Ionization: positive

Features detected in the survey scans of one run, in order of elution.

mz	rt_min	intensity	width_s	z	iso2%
944.397	3.37	4.6e3	5	-	-
594.295	3.37	7.0e3	3	2	-
628.598	3.37	5.9e3	2	3	-
481.189	3.37	5.4e3	2	2	-
998.565	3.38	2.5e4	2	-	-
887.947	3.38	1.3e4	4	-	-
279.092	3.38	7.2e3	15	-	-
694.410	3.38	8.4e3	2	2	-
830.351	3.39	7.9e3	3	2	-
655.953	3.39	4.5e3	2	-	-
656.155	3.39	4.2e3	2	-	-
819.936	3.39	3.7e3	3	-	-
819.691	3.39	3.7e3	3	2	-
656.351	3.39	3.6e3	2	-	-
991.185	3.41	1.1e4	3	-	-
933.178	3.41	7.5e3	5	-	-
991.501	3.41	7.3e3	4	-	-
239.966	3.41	6.2e3	3	-	-
755.052	3.41	5.0e3	3	-	-
933.300	3.41	4.2e3	2	-	-
922.618	3.41	4.0e3	4	-	-
991.373	3.41	9.7e3	4	-	-
933.060	3.41	9.7e3	4	-	-
922.504	3.42	4.5e3	3	-	-
388.193	3.42	2.6e4	2	2	-
203.063	3.43	1.0e4	3	-	-
711.941	3.43	3.8e3	3	-	-
805.390	3.43	8.9e3	2	-	-
805.186	3.43	8.4e3	3	-	-
805.587	3.43	8.2e3	2	-	-
804.983	3.43	3.8e3	2	-	-
805.788	3.44	6.4e3	2	-	-
177.953	3.45	3.8e3	80	-	-
545.644	3.46	7.0e3	2	3	-
165.044	3.46	5.3e3	4	-	-
615.702	3.46	4.8e3	3	-	-
817.952	3.46	3.4e3	2	-	-
615.903	3.46	4.8e3	3	-	-
769.434	3.47	3.8e3	2	-	-
775.858	3.47	3.5e3	2	-	-
834.999	3.47	1.3e4	3	-	-
573.278	3.47	1.3e4	2	2	-
395.170	3.47	9.3e3	2	3	-
592.251	3.47	8.5e3	2	2	-
904.496	3.47	7.4e3	4	-	-
904.661	3.47	6.8e3	3	-	-
584.269	3.47	5.4e3	2	2	-
904.831	3.47	3.9e3	2	-	-
775.427	3.48	1.6e4	3	-	-
723.797	3.48	1.4e4	3	-	-
835.154	3.48	1.1e4	3	-	-
775.716	3.48	8.1e3	2	-	-
678.750	3.48	5.7e3	2	-	-
229.139	3.48	4.9e3	3	-	-
720.789	3.48	3.4e3	2	2	-
775.573	3.48	1.2e4	3	-	-
986.628	3.48	3.7e3	3	-	-
692.331	3.49	3.4e3	2	2	-
239.966	3.49	6.5e3	17	-	-
331.210	3.50	7.3e3	4	-	-
316.055	3.52	1.8e4	1	-	-
231.908	3.52	7.6e3	80	-	-
280.096	3.52	6.6e3	2	-	-
273.955	3.52	5.8e3	13	-	-
257.979	3.52	3.5e3	6	-	-
520.248	3.53	6.6e3	3	2	-
171.149	3.54	1.9e4	3	1	-
712.049	3.55	1.0e4	2	3	-
678.573	3.56	2.3e4	2	-	-
678.777	3.56	2.0e4	2	-	-
848.211	3.56	1.8e4	2	-	-
847.963	3.56	1.7e4	2	2	-
678.971	3.56	1.5e4	2	-	-
678.372	3.56	1.2e4	2	-	-
847.710	3.56	9.4e3	2	-	-
679.174	3.56	8.0e3	2	-	-
686.166	3.56	6.4e3	2	-	-
686.564	3.56	5.0e3	2	-	-
816.402	3.56	4.2e3	3	-	-
857.201	3.56	3.6e3	2	2	-
816.799	3.56	3.4e3	3	-	-
648.766	3.56	9.5e3	2	2	-
686.364	3.56	6.1e3	3	-	-
779.397	3.57	8.6e3	2	3	-
725.555	3.57	3.5e3	8	-	-
815.432	3.57	3.4e3	3	-	-
272.936	3.58	6.4e3	4	-	-
640.982	3.59	4.6e3	2	3	-
717.865	3.60	8.7e3	2	2	-
471.582	3.60	7.5e3	2	3	-
736.835	3.60	6.2e3	3	2	-
659.934	3.60	3.7e3	2	3	-
613.344	3.60	2.4e4	2	2	-
725.844	3.60	1.2e4	2	2	-
733.828	3.60	9.3e3	2	2	-
489.557	3.60	7.6e3	2	3	-
998.499	3.60	7.0e3	3	1	-
970.424	3.60	6.9e3	2	-	-
728.855	3.60	3.5e3	2	-	-
832.085	3.61	4.7e3	3	3	-
998.095	3.61	4.2e3	2	-	-
831.916	3.61	3.4e3	2	3	-
761.593	3.61	3.4e3	3	-	-
236.168	3.61	5.0e3	4	-	-
998.297	3.61	5.0e3	2	-	-
998.692	3.61	4.8e3	3	-	-
633.843	3.61	4.2e3	2	2	-
825.443	3.61	4.2e3	2	1	-
998.898	3.61	4.1e3	3	-	-
607.554	3.61	3.9e3	2	-	-
149.060	3.62	9.9e3	3	-	-
295.050	3.62	3.7e3	3	-	-
861.424	3.63	1.2e4	3	3	-
655.811	3.63	5.1e3	2	-	-
524.851	3.63	4.0e3	3	-	-
656.061	3.63	7.3e3	3	2	-
656.311	3.63	6.7e3	3	-	-
525.052	3.63	6.1e3	2	-	-
525.258	3.63	3.9e3	3	-	-
874.405	3.63	3.4e3	2	-	-
525.249	3.64	5.6e3	3	-	-
312.150	3.64	3.6e3	3	-	-
512.196	3.64	7.6e3	12	-	-
736.398	3.64	4.8e3	2	2	-
456.187	3.64	4.7e3	2	2	-
768.417	3.65	3.5e3	2	-	-
279.092	3.66	7.0e3	2	-	-
703.575	3.66	6.2e3	19	1	-
371.265	3.66	4.3e3	24	2	-
279.096	3.68	6.8e3	3	-	-
743.559	3.68	5.2e3	2	3	-
737.401	3.68	2.7e4	2	-	-
884.681	3.68	2.6e4	2	-	-
884.881	3.68	2.2e4	2	-	-
737.236	3.68	2.0e4	2	3	-
884.476	3.68	2.0e4	2	1	-
737.738	3.68	1.5e4	2	-	-
885.082	3.68	1.4e4	2	-	-
737.066	3.68	8.6e3	2	1	-
884.280	3.68	8.0e3	2	-	-
885.279	3.68	8.0e3	2	-	-
743.722	3.68	6.0e3	2	3	-
711.397	3.68	5.9e3	3	1	-
892.271	3.68	5.1e3	2	-	-
892.468	3.68	4.5e3	2	-	-
237.002	3.68	4.3e3	3	-	-
342.080	3.68	4.0e3	2	-	-
273.955	3.68	3.5e3	17	-	-
257.979	3.69	3.4e3	9	-	-
680.336	3.71	4.4e3	2	3	-
279.092	3.72	7.3e3	41	1	-
904.166	3.72	4.5e3	2	2	-
913.649	3.72	4.8e3	2	2	-
904.426	3.72	3.8e3	3	-	-
759.570	3.73	4.3e3	3	-	-
814.638	3.73	3.5e3	1	-	-
725.557	3.73	3.5e3	8	-	-
814.839	3.73	3.5e3	2	-	-
272.936	3.74	6.8e3	3	-	-
885.076	3.74	5.1e3	3	-	-
337.226	3.75	7.4e3	2	-	-
236.999	3.75	4.3e3	51	-	-
703.572	3.75	5.0e3	8	1	-
326.084	3.76	1.3e4	2	1	34
740.037	3.76	4.0e3	3	3	-
853.463	3.77	7.9e3	2	-	-
773.164	3.77	7.3e3	2	2	-
853.662	3.77	7.0e3	3	-	-
853.259	3.77	6.8e3	3	-	-
773.414	3.77	6.3e3	2	-	-
893.247	3.77	5.6e3	6	-	-
853.862	3.77	5.4e3	2	-	-
946.506	3.77	4.5e3	3	-	-
861.051	3.77	4.0e3	3	-	-
934.008	3.77	3.6e3	3	-	-
946.302	3.77	3.5e3	2	-	-
861.246	3.77	3.4e3	2	-	-
914.695	3.78	2.3e4	2	-	-
913.694	3.78	1.8e4	2	-	-
768.239	3.78	1.7e4	2	-	-
768.070	3.78	1.2e4	2	3	-
921.678	3.78	1.2e4	3	-	-
921.887	3.78	1.1e4	2	-	-
768.570	3.78	1.0e4	3	-	-
921.482	3.78	8.8e3	3	1	-
922.084	3.78	7.6e3	3	-	-
658.635	3.78	6.6e3	3	-	-
658.778	3.78	6.2e3	3	-	-
765.576	3.78	5.8e3	2	3	-
918.488	3.78	5.4e3	3	-	-
922.287	3.78	4.8e3	2	-	-
653.357	3.78	4.8e3	3	-	-
789.087	3.78	4.7e3	2	-	-
918.293	3.78	4.5e3	3	-	-
788.919	3.78	4.4e3	2	3	-
747.410	3.78	4.3e3	2	-	-
929.473	3.78	4.1e3	3	-	-
772.909	3.78	4.1e3	2	-	-
653.213	3.78	4.1e3	3	-	-
946.706	3.78	3.8e3	2	-	-
